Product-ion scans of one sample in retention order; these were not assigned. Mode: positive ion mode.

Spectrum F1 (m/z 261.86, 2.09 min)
{"masses": [201.79, 214.08, 214.99, 215.97, 219.39, 226.84, 229.06, 232.99, 235.08, 241.97, 243.10, 244.05, 244.47, 245.10, 248.84, 249.78, 259.53, 262.03], "heights": [88, 57, 142, 93, 113, 45, 120, 96, 48, 80, 999, 661, 102, 118, 50, 60, 57, 65]}

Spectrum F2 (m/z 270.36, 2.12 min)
{"masses": [208.91, 211.46, 220.92, 222.00, 224.13, 225.12, 226.94, 237.01, 241.06, 242.07, 249.13, 250.11, 251.22, 252.16, 253.13, 254.03, 257.04, 267.24], "heights": [75, 45, 115, 155, 999, 204, 36, 140, 137, 51, 47, 66, 176, 46, 42, 91, 33, 52]}

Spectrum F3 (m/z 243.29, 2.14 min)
{"masses": [200.10, 201.04, 202.13, 211.00, 215.98, 217.93, 222.06, 223.03, 224.18, 226.02, 226.93], "heights": [170, 999, 41, 20, 554, 34, 26, 126, 77, 67, 38]}

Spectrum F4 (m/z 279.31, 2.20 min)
{"masses": [200.93, 207.21, 213.87, 219.03, 219.37, 220.49, 221.14, 232.09, 233.00, 235.12, 235.92, 243.14, 243.98, 259.15, 260.23, 261.06, 261.98, 264.92], "heights": [106, 58, 47, 999, 59, 97, 176, 190, 128, 89, 45, 53, 54, 254, 55, 165, 66, 74]}

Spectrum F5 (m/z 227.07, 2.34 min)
{"masses": [200.15, 207.12, 208.05, 209.04, 210.10, 211.08, 212.97, 215.00, 224.93, 226.98], "heights": [132, 999, 216, 294, 322, 176, 100, 28, 34, 92]}

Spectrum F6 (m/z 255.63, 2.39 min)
{"masses": [207.20, 209.02, 210.97, 213.02, 217.19, 218.89, 224.90, 225.91, 227.12, 227.99, 235.16, 235.44, 236.08, 237.15, 238.03, 238.83, 242.04, 245.12], "heights": [185, 78, 132, 95, 179, 172, 103, 193, 999, 120, 461, 211, 410, 568, 550, 166, 143, 95]}

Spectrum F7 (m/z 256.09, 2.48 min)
{"masses": [200.95, 207.14, 208.13, 209.04, 210.24, 211.02, 213.88, 214.92, 219.11, 226.16, 227.05, 235.03, 236.00, 237.19, 238.08, 239.03, 242.54, 244.09], "heights": [169, 179, 233, 175, 380, 340, 229, 94, 128, 207, 474, 137, 236, 767, 999, 330, 230, 93]}

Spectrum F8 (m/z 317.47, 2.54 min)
{"masses": [200.97, 203.02, 210.82, 240.03, 248.32, 258.01, 269.04, 281.11, 282.02, 282.32, 283.23, 298.05, 299.10, 300.09, 300.81, 302.16, 314.72, 317.85], "heights": [191, 108, 84, 84, 81, 204, 78, 127, 812, 102, 302, 93, 999, 541, 100, 84, 225, 98]}

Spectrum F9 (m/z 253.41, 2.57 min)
{"masses": [207.08, 216.32, 217.10, 221.06, 222.05, 223.92, 225.95, 231.00, 231.90, 233.18, 233.97, 235.09, 236.12, 237.96, 239.92, 241.98, 251.88, 253.79], "heights": [551, 110, 102, 199, 141, 67, 303, 76, 88, 519, 210, 999, 113, 89, 247, 100, 141, 78]}

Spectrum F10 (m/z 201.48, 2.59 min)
{"masses": [200.44], "heights": [999]}

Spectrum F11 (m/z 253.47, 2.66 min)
{"masses": [203.02, 207.03, 208.06, 215.20, 220.93, 224.05, 225.02, 226.04, 229.02, 233.08, 233.95, 235.00, 236.85, 239.95, 241.12, 241.84, 250.41, 253.11], "heights": [135, 407, 228, 179, 183, 400, 344, 262, 145, 999, 483, 473, 135, 350, 132, 324, 283, 225]}

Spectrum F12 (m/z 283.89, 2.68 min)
{"masses": [200.97, 209.96, 215.07, 218.96, 220.02, 235.19, 237.87, 239.03, 252.20, 255.03, 262.31, 263.20, 263.87, 265.07, 265.98, 267.08, 268.26, 271.09], "heights": [520, 163, 253, 370, 216, 370, 155, 211, 194, 329, 194, 897, 427, 999, 350, 392, 122, 238]}

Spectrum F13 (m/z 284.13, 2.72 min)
{"masses": [219.06, 219.98, 221.20, 224.97, 228.63, 237.08, 238.96, 241.03, 247.23, 254.99, 262.12, 263.11, 264.17, 265.10, 266.03, 266.93, 268.02, 271.34], "heights": [541, 171, 133, 124, 410, 129, 323, 100, 109, 311, 140, 704, 133, 779, 759, 999, 110, 185]}

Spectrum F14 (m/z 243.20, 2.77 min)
{"masses": [200.07, 201.06, 202.02, 203.95, 212.38, 213.20, 214.92, 220.98, 222.00, 223.06, 224.01, 225.06, 226.15, 231.88, 233.04, 240.02, 240.92, 241.52], "heights": [372, 999, 121, 73, 134, 115, 208, 120, 178, 130, 487, 884, 194, 184, 169, 191, 172, 124]}

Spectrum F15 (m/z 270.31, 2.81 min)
{"masses": [209.02, 219.09, 222.12, 223.14, 226.07, 227.03, 233.10, 235.01, 237.06, 238.09, 240.08, 241.08, 242.01, 249.17, 251.08, 251.88, 253.00, 258.99], "heights": [43, 42, 48, 50, 999, 110, 58, 111, 454, 39, 44, 170, 148, 70, 345, 80, 58, 39]}

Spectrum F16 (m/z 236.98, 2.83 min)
{"masses": [200.77, 205.93, 207.07, 209.14, 211.08, 215.95, 217.13, 218.02, 219.05, 220.04, 220.97, 221.97, 225.00, 229.70, 230.37, 233.94, 235.09, 236.84], "heights": [243, 127, 74, 952, 57, 109, 757, 717, 999, 262, 133, 566, 428, 59, 63, 287, 126, 90]}

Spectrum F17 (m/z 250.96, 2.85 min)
{"masses": [205.95, 206.94, 209.16, 213.13, 221.11, 223.07, 231.12, 231.96, 233.01, 233.39, 233.99, 235.02, 236.99, 238.15, 241.95, 248.02, 248.96, 251.13], "heights": [71, 100, 46, 42, 28, 50, 759, 999, 416, 44, 81, 44, 52, 55, 26, 22, 77, 184]}

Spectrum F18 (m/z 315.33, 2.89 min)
{"masses": [218.13, 231.11, 246.06, 248.12, 254.12, 255.23, 260.32, 268.25, 277.13, 279.13, 290.43, 295.21, 296.29, 297.19, 298.26, 315.38], "heights": [52, 23, 24, 125, 36, 81, 48, 28, 20, 31, 37, 100, 169, 999, 145, 61]}

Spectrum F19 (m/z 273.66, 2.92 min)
{"masses": [207.29, 212.95, 214.96, 217.62, 219.50, 225.86, 228.16, 231.35, 238.13, 249.08, 252.94, 254.01, 255.18, 256.07, 257.05, 258.02, 260.92, 273.45], "heights": [46, 28, 45, 26, 55, 66, 161, 30, 25, 25, 199, 76, 388, 999, 38, 28, 28, 27]}

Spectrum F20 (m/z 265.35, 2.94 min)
{"masses": [203.17, 210.98, 212.04, 219.17, 223.87, 234.07, 236.96, 238.05, 242.92, 244.17, 245.07, 246.07, 247.06, 248.15, 248.78, 250.03, 250.91, 263.15], "heights": [86, 81, 141, 212, 107, 137, 102, 98, 113, 77, 807, 252, 999, 219, 113, 120, 292, 100]}

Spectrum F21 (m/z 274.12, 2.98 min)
{"masses": [203.29, 213.12, 215.21, 228.06, 231.11, 239.06, 240.31, 244.13, 253.06, 253.94, 255.08, 256.07, 257.09, 263.17], "heights": [40, 49, 98, 57, 67, 27, 29, 44, 40, 29, 173, 999, 123, 44]}

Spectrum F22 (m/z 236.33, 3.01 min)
{"masses": [201.10, 204.91, 207.01, 209.09, 209.91, 211.90, 215.04, 217.13, 218.04, 219.05, 219.80, 220.82, 222.05, 222.70, 224.13, 224.88, 226.01, 233.77], "heights": [20, 77, 94, 615, 41, 24, 100, 175, 999, 407, 62, 75, 163, 69, 107, 88, 45, 21]}

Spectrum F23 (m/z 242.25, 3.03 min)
{"masses": [201.12, 201.87, 205.13, 210.66, 212.09, 214.06, 214.93, 216.86, 220.82, 221.84, 223.06, 224.30, 225.03, 226.02, 227.92, 230.47, 239.97, 242.00], "heights": [988, 56, 52, 70, 41, 914, 113, 69, 93, 46, 999, 261, 152, 169, 67, 43, 472, 132]}

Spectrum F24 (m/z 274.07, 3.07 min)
{"masses": [217.22, 225.98, 228.10, 229.10, 230.98, 243.08, 248.98, 255.05, 256.01, 257.00], "heights": [106, 101, 151, 33, 45, 40, 21, 126, 999, 140]}

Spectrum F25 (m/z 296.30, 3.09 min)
{"masses": [216.95, 221.14, 231.13, 238.96, 242.75, 247.90, 251.00, 252.12, 259.00, 260.32, 277.21, 278.20, 279.16, 279.49, 280.04, 281.18, 283.96, 290.02], "heights": [75, 68, 48, 68, 68, 82, 70, 60, 79, 66, 999, 216, 325, 64, 438, 57, 55, 46]}

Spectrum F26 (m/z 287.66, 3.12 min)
{"masses": [202.32, 216.93, 225.88, 231.03, 234.16, 241.64, 243.15, 243.65, 244.24, 253.22, 267.03, 268.05, 269.14, 270.05, 271.10, 274.73, 282.03, 287.81], "heights": [42, 71, 64, 44, 163, 91, 95, 66, 38, 62, 124, 405, 565, 999, 97, 74, 132, 50]}

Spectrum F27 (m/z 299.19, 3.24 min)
{"masses": [233.26, 253.14, 254.08, 262.15, 279.18, 280.00, 281.17, 282.14, 283.10], "heights": [44, 22, 64, 41, 121, 24, 214, 999, 138]}

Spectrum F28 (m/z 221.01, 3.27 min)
{"masses": [201.00, 202.02, 203.08, 204.01, 204.36, 204.93, 205.90, 206.65, 206.93, 207.94, 209.16, 209.71, 211.04, 214.02, 219.03, 221.06], "heights": [602, 272, 999, 103, 68, 69, 157, 145, 76, 41, 310, 253, 143, 45, 328, 198]}

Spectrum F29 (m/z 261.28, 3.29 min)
{"masses": [201.02, 203.92, 214.03, 214.94, 217.25, 218.92, 225.09, 231.12, 232.98, 241.07, 241.23, 242.03, 242.93, 243.92, 244.82, 247.33, 251.13, 259.03], "heights": [198, 303, 121, 337, 460, 287, 96, 130, 279, 999, 233, 952, 894, 234, 91, 174, 176, 256]}

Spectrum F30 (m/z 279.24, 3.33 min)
{"masses": [201.00, 204.95, 213.00, 219.00, 220.06, 220.99, 231.19, 233.21, 234.03, 235.04, 243.09, 257.03, 259.04, 259.40, 261.16, 265.98, 266.90, 277.04], "heights": [180, 64, 71, 999, 113, 178, 116, 37, 177, 48, 34, 60, 239, 55, 198, 40, 37, 61]}

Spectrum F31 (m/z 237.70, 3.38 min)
{"masses": [201.12, 208.00, 209.03, 210.06, 211.02, 217.03, 217.32, 219.08, 219.75, 221.05, 222.01, 222.98, 223.56, 224.05, 225.93, 227.02, 234.43, 237.88], "heights": [107, 99, 999, 258, 24, 490, 104, 517, 41, 159, 72, 80, 51, 44, 86, 30, 59, 32]}

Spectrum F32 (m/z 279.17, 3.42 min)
{"masses": [200.94, 205.12, 206.93, 216.22, 217.15, 218.02, 219.00, 221.00, 235.97, 241.22, 250.12, 258.21, 259.23, 260.12, 261.07, 262.09, 277.32, 278.82], "heights": [262, 50, 38, 55, 56, 39, 999, 65, 33, 39, 35, 44, 192, 180, 169, 36, 30, 52]}

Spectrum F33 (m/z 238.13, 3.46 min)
{"masses": [201.18, 202.15, 209.07, 209.98, 211.05, 217.08, 218.23, 219.10, 220.03, 221.10, 222.18, 222.96, 223.96, 225.06, 228.08], "heights": [179, 30, 999, 34, 21, 51, 142, 516, 429, 96, 100, 365, 48, 141, 37]}

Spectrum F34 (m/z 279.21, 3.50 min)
{"masses": [200.98, 201.91, 207.07, 218.99, 219.99, 221.22, 223.07, 224.08, 231.29, 235.19, 238.95, 239.93, 259.15, 260.12, 260.96, 274.87, 276.97, 279.06], "heights": [240, 76, 100, 999, 435, 57, 106, 82, 161, 85, 70, 124, 258, 501, 318, 117, 54, 60]}

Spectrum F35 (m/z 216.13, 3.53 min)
{"masses": [200.08, 200.88, 202.05, 203.92, 204.96], "heights": [244, 296, 999, 83, 196]}

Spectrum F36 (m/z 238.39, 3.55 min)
{"masses": [201.16, 203.08, 204.92, 209.10, 210.06, 211.20, 212.96, 213.99, 218.09, 219.17, 220.06, 221.10, 221.95, 223.00, 223.96, 225.04, 227.03, 228.04], "heights": [391, 135, 56, 999, 320, 233, 255, 196, 71, 682, 881, 459, 367, 49, 200, 153, 99, 65]}

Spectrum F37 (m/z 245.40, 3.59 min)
{"masses": [201.03, 202.04, 208.15, 215.14, 216.45, 217.21, 218.01, 223.85, 225.17, 226.07, 227.07, 228.13, 229.07, 229.98, 231.06, 243.09, 243.84, 245.48], "heights": [999, 150, 22, 136, 35, 214, 84, 32, 274, 263, 897, 44, 82, 218, 72, 70, 38, 30]}

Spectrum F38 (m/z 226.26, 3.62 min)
{"masses": [205.08, 206.08, 207.14, 208.15, 209.13, 209.85, 211.00, 212.00, 212.98, 213.93, 226.14], "heights": [39, 55, 81, 602, 33, 44, 78, 999, 40, 79, 158]}

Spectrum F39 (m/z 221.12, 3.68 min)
{"masses": [200.09, 201.03, 202.09, 203.04, 203.97, 204.94, 207.08, 208.15, 209.96, 210.95, 211.79, 220.98], "heights": [49, 305, 731, 999, 33, 73, 50, 37, 343, 43, 96, 132]}

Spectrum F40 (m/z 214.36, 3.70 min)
{"masses": [200.07, 200.92, 201.99, 202.88, 203.55, 204.10], "heights": [317, 113, 999, 40, 58, 36]}

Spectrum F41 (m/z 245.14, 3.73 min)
{"masses": [201.02, 202.05, 203.98, 207.16, 211.14, 211.92, 217.19, 223.04, 225.12, 225.98, 227.07, 228.89, 231.10, 231.97, 232.87, 237.66, 243.13], "heights": [891, 212, 45, 96, 78, 86, 184, 25, 645, 486, 999, 787, 279, 206, 245, 177, 61]}

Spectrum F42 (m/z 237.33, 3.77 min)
{"masses": [208.04, 209.04, 210.07, 217.12, 218.02, 219.08, 219.98, 221.01, 222.00, 222.84, 225.46, 226.92, 235.62], "heights": [40, 999, 48, 329, 33, 810, 152, 30, 253, 60, 125, 132, 24]}

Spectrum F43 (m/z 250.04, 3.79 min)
{"masses": [204.05, 205.07, 207.00, 207.95, 213.02, 221.05, 230.08, 231.15, 232.04, 233.17], "heights": [999, 181, 35, 28, 84, 26, 50, 196, 314, 58]}

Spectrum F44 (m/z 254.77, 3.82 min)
{"masses": [206.98, 207.85, 210.08, 211.20, 216.95, 219.17, 220.96, 225.13, 228.94, 235.06, 235.95, 237.09, 238.32, 239.84, 240.99, 241.98, 243.15, 253.08], "heights": [154, 145, 209, 346, 194, 165, 150, 351, 172, 999, 232, 717, 275, 128, 242, 161, 177, 366]}

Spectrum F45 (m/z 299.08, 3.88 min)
{"masses": [209.04, 241.05, 253.08, 254.11, 261.24, 262.07, 278.08, 279.08, 279.44, 280.07, 281.24, 282.08, 283.18, 286.15, 287.06, 288.04, 297.16, 299.23], "heights": [37, 78, 48, 59, 53, 29, 35, 205, 45, 50, 421, 999, 167, 33, 45, 73, 42, 63]}

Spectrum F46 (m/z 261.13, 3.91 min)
{"masses": [203.06, 205.16, 208.05, 214.07, 215.04, 215.92, 217.07, 219.02, 231.11, 233.10, 238.86, 239.87, 241.08, 242.20, 243.11, 244.04, 249.08, 256.94], "heights": [159, 178, 194, 125, 502, 56, 29, 103, 87, 166, 76, 93, 999, 164, 879, 164, 270, 43]}

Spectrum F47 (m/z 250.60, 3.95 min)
{"masses": [203.15, 204.05, 204.96, 206.04, 213.10, 221.15, 230.31, 231.15, 232.08, 233.19, 239.09, 248.00], "heights": [74, 999, 144, 102, 188, 39, 30, 188, 609, 90, 52, 22]}

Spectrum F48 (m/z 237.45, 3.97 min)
{"masses": [201.06, 202.07, 207.08, 209.04, 210.05, 215.13, 217.08, 217.94, 219.08, 220.10, 221.03, 221.92, 222.86, 224.06, 227.34], "heights": [153, 47, 191, 999, 88, 153, 465, 259, 786, 174, 369, 81, 106, 110, 233]}

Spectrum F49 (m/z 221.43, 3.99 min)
{"masses": [200.04, 201.04, 202.11, 203.10, 203.87, 204.85, 209.75, 210.98, 212.00, 221.29], "heights": [43, 113, 215, 999, 34, 114, 49, 93, 55, 27]}

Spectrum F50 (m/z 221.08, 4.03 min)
{"masses": [201.00, 202.05, 203.07, 204.06, 204.93, 206.97, 209.90, 210.18, 216.86], "heights": [642, 339, 999, 145, 27, 265, 396, 50, 22]}

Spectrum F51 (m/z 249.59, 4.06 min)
{"masses": [201.06, 203.12, 203.90, 206.90, 209.00, 213.17, 221.06, 227.04, 228.97, 230.01, 231.10, 231.56, 232.09, 233.05, 234.95, 235.74, 238.21, 239.02], "heights": [64, 166, 67, 44, 26, 83, 396, 27, 48, 136, 999, 75, 63, 51, 61, 24, 26, 25]}

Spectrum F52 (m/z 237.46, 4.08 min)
{"masses": [200.04, 201.05, 202.92, 207.21, 209.09, 210.03, 211.85, 214.03, 217.07, 217.93, 219.10, 219.48, 220.16, 220.95, 221.96, 224.94, 229.93, 237.09], "heights": [43, 280, 41, 137, 999, 543, 101, 32, 588, 80, 931, 285, 201, 117, 112, 90, 91, 222]}

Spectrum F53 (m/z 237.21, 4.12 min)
{"masses": [200.06, 201.12, 207.01, 207.34, 208.08, 209.06, 210.08, 217.09, 218.01, 219.07, 220.00, 220.41, 221.06, 222.01, 222.88, 224.09, 224.96], "heights": [77, 128, 145, 29, 89, 999, 114, 489, 74, 495, 153, 39, 162, 199, 107, 88, 43]}

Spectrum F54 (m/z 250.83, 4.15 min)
{"masses": [203.16, 204.20, 205.96, 207.07, 212.02, 213.23, 214.96, 219.43, 220.06, 222.02, 228.93, 231.10, 232.22, 233.13, 234.04, 235.06, 236.09, 249.23], "heights": [303, 53, 62, 57, 67, 49, 83, 36, 227, 62, 91, 999, 363, 442, 41, 190, 34, 102]}

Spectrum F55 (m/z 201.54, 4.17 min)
{"masses": [200.90], "heights": [999]}

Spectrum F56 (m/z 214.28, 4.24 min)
{"masses": [201.30, 202.84, 204.02, 212.78, 214.45], "heights": [94, 999, 392, 165, 114]}

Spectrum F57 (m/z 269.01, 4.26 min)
{"masses": [208.02, 209.05, 211.11, 213.06, 215.17, 221.02, 233.09, 236.05, 237.06, 238.10, 249.17, 250.12, 251.08, 251.98, 256.27, 257.10, 257.91, 259.34], "heights": [114, 223, 84, 58, 93, 69, 137, 51, 999, 110, 391, 94, 638, 187, 53, 199, 141, 46]}

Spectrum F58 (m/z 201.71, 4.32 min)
{"masses": [201.10, 201.79], "heights": [226, 999]}

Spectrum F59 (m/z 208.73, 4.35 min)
{"masses": [206.97, 208.90], "heights": [999, 112]}

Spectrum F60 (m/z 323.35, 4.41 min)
{"masses": [247.34, 256.32, 257.04, 276.02, 278.02, 303.17, 304.03, 305.13, 306.12, 306.84, 311.18], "heights": [26, 27, 22, 86, 87, 34, 115, 87, 999, 214, 31]}

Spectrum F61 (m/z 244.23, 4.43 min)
{"masses": [201.10, 203.02, 206.02, 206.93, 215.05, 219.82, 224.03, 225.09, 226.10, 227.09, 229.01, 230.04, 231.04, 231.82, 232.84, 233.95, 235.85, 244.22], "heights": [999, 143, 310, 87, 132, 49, 378, 415, 592, 290, 90, 52, 61, 92, 99, 340, 141, 63]}

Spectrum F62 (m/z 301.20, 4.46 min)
{"masses": [254.22, 282.08, 283.27, 284.11, 284.41, 285.11], "heights": [27, 160, 274, 999, 119, 76]}

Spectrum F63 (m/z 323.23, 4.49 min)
{"masses": [208.02, 209.03, 256.18, 257.08, 259.99, 266.92, 275.92, 277.13, 277.47, 287.12, 299.75, 303.26, 304.12, 305.09, 306.21, 307.06, 311.11, 319.78], "heights": [84, 189, 215, 391, 56, 94, 120, 57, 46, 125, 52, 116, 131, 323, 999, 92, 220, 101]}

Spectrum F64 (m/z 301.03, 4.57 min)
{"masses": [213.01, 217.25, 239.02, 240.04, 253.06, 254.19, 255.27, 256.19, 262.72, 266.93, 278.88, 280.16, 282.13, 283.21, 284.14, 284.43, 284.95, 287.83], "heights": [84, 56, 46, 277, 45, 75, 64, 60, 69, 76, 73, 107, 215, 716, 999, 71, 75, 108]}

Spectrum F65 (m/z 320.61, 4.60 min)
{"masses": [201.15, 206.95, 212.92, 230.86, 251.92, 256.23, 257.19, 276.83, 283.02, 292.08, 301.21, 301.99, 302.86, 303.44, 307.74, 308.74, 309.22, 311.52], "heights": [90, 63, 149, 103, 55, 999, 190, 118, 43, 131, 234, 718, 279, 55, 44, 99, 39, 53]}

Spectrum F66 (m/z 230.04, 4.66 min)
{"masses": [201.21, 205.04, 209.02, 210.19, 210.96, 212.03, 213.05, 213.60, 218.68, 229.92], "heights": [37, 29, 44, 103, 111, 999, 83, 44, 29, 39]}

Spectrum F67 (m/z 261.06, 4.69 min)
{"masses": [201.05, 208.02, 215.06, 218.12, 224.06, 225.12, 230.85, 236.90, 238.20, 239.54, 241.00, 242.23, 243.13, 245.95, 250.46, 255.32, 257.03, 258.86], "heights": [104, 113, 131, 56, 149, 58, 706, 274, 170, 136, 999, 165, 931, 240, 83, 77, 63, 58]}

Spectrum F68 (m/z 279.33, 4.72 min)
{"masses": [200.95, 201.91, 202.92, 215.43, 218.98, 219.86, 221.15, 233.10, 235.11, 241.09, 243.32, 250.22, 257.80, 259.10, 259.99, 261.14, 263.13, 264.31], "heights": [182, 38, 24, 45, 999, 94, 66, 38, 105, 31, 31, 49, 21, 219, 52, 211, 65, 47]}

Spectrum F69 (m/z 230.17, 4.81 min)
{"masses": [200.10, 201.15, 208.99, 210.13, 212.07, 212.94, 217.91, 218.90], "heights": [33, 40, 32, 155, 999, 169, 20, 77]}

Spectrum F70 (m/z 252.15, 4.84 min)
{"masses": [204.96, 207.00, 213.12, 215.15, 221.11, 222.97, 225.18, 228.96, 231.14, 232.10, 233.14, 234.05, 235.12, 235.51, 236.92, 237.62, 238.86, 249.02], "heights": [48, 82, 57, 147, 80, 180, 111, 66, 833, 460, 999, 605, 455, 125, 85, 209, 350, 340]}

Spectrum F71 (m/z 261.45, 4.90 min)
{"masses": [203.10, 212.97, 214.98, 218.78, 225.12, 229.02, 230.13, 233.14, 236.91, 240.89, 241.29, 243.03, 244.16, 244.39, 245.90, 255.83, 258.82, 261.83], "heights": [114, 115, 686, 213, 128, 112, 361, 264, 999, 521, 252, 215, 541, 104, 212, 122, 325, 128]}

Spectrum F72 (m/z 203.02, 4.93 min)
{"masses": [203.01], "heights": [999]}

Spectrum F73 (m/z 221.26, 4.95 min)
{"masses": [200.11, 201.08, 202.09, 203.02, 203.95, 206.12, 206.82, 209.51, 212.47, 219.00], "heights": [34, 131, 233, 999, 65, 26, 36, 106, 36, 56]}

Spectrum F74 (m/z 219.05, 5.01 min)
{"masses": [200.05, 201.00, 202.01, 202.88, 203.82, 206.87, 208.02, 217.13, 218.93], "heights": [632, 999, 139, 630, 25, 87, 30, 38, 49]}

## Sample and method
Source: Glutamicibacter arilaitensis
Instrument: impact
Medium: 10% liquid cheese curd medium
Setting: large scale culture
Strain: JB182
Treatment: desferrioxamine B
Study: fractionated extractions JB182 qTOF Fractions D E F
